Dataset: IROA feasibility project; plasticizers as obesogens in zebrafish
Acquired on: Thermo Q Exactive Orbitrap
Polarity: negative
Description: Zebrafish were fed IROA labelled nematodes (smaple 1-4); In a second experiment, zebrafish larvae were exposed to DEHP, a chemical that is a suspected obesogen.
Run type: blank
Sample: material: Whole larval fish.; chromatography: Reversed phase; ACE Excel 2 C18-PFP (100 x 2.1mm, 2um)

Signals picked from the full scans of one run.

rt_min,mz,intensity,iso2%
0.62,334.897,5.4e4,-
0.62,321.841,4.8e4,-
0.62,100.985,4.6e4,-
0.62,229.872,4.3e4,-
0.62,138.965,4.2e4,-
0.62,341.814,4.1e4,-
0.62,281.857,3.6e4,-
0.62,336.894,3.1e4,-
0.62,338.894,2.9e4,-
0.62,273.861,2.8e4,-
0.62,230.975,2.6e4,-
0.62,148.944,2.4e4,-
0.62,335.319,2.4e4,-
0.62,232.944,2.3e4,-
0.62,193.907,1.8e4,-
0.62,402.886,1.5e5,-
0.62,362.940,1.0e5,-
0.62,114.936,8.8e4,-
0.62,340.936,7.9e4,-
0.62,512.879,7.9e4,-
0.62,172.970,5.9e4,-
0.62,211.981,5.5e4,-
0.62,406.881,5.3e4,-
0.62,170.944,5.2e4,-
0.62,116.934,4.8e4,-
0.62,470.924,3.4e4,-
0.62,167.991,3.4e4,-
0.62,470.872,3.3e4,-
0.62,400.869,3.2e4,-
0.62,430.927,3.1e4,-
0.62,498.915,2.9e4,-
0.62,250.942,2.6e4,-
0.62,354.945,2.5e4,-
0.62,289.951,2.3e4,-
0.62,362.920,2.1e4,-
0.62,178.957,1.2e5,-
0.62,786.837,8.5e4,-
0.62,294.953,8.1e4,-
0.62,222.947,6.8e4,-
0.62,184.970,6.6e4,-
0.62,244.928,6.4e4,-
0.62,356.906,4.8e4,-
0.62,670.858,4.6e4,-
0.62,651.843,4.1e4,-
0.62,694.878,3.4e4,-
0.62,624.823,3.1e4,-
0.62,920.793,2.9e4,-
0.62,336.941,2.8e4,-
0.62,206.952,2.7e4,-
0.62,474.897,2.2e4,-
0.62,547.847,2.2e4,-
0.62,198.895,2.1e4,-
0.63,402.913,1.7e5,-
0.63,856.821,1.2e5,-
0.63,721.856,1.0e5,-
0.63,653.862,9.4e4,-
0.63,823.847,9.3e4,-
0.63,558.881,8.4e4,-
0.63,620.876,7.6e4,-
0.63,760.849,7.3e4,-
0.63,891.827,5.8e4,-
0.63,199.981,5.7e4,-
0.63,404.885,5.5e4,-
0.63,922.811,5.3e4,-
0.63,716.814,5.3e4,-
0.63,617.852,4.7e4,-
0.63,311.933,3.0e4,-
0.63,129.976,2.7e4,-
0.63,234.369,2.4e4,-
0.63,914.728,2.2e4,-
0.63,546.840,1.9e4,-
0.63,720.843,1.6e5,-
0.63,755.855,1.2e5,-
0.63,514.860,1.1e5,-
0.63,292.951,6.1e4,-
0.63,753.840,5.9e4,-
0.63,602.840,5.7e4,-
0.63,724.364,5.2e4,-
0.63,616.847,3.6e4,-
0.63,723.357,3.1e4,-
0.63,757.356,2.7e4,-
0.63,782.778,2.6e4,-
0.63,562.897,2.6e4,-
0.63,311.958,2.4e4,-
0.64,689.870,1.5e5,-
0.64,789.849,1.3e5,-
0.64,468.882,1.3e5,-
0.64,378.888,1.1e5,-
0.64,688.863,1.0e5,-
0.64,925.826,8.7e4,-
0.64,824.833,7.0e4,-
0.64,826.349,5.5e4,-
0.64,479.861,4.8e4,-
0.64,659.862,4.5e4,-
0.64,855.823,4.4e4,-
0.64,790.352,4.1e4,-
0.64,549.865,4.1e4,-
0.64,784.797,4.1e4,-
0.64,291.938,3.4e4,-
0.64,604.884,3.1e4,-
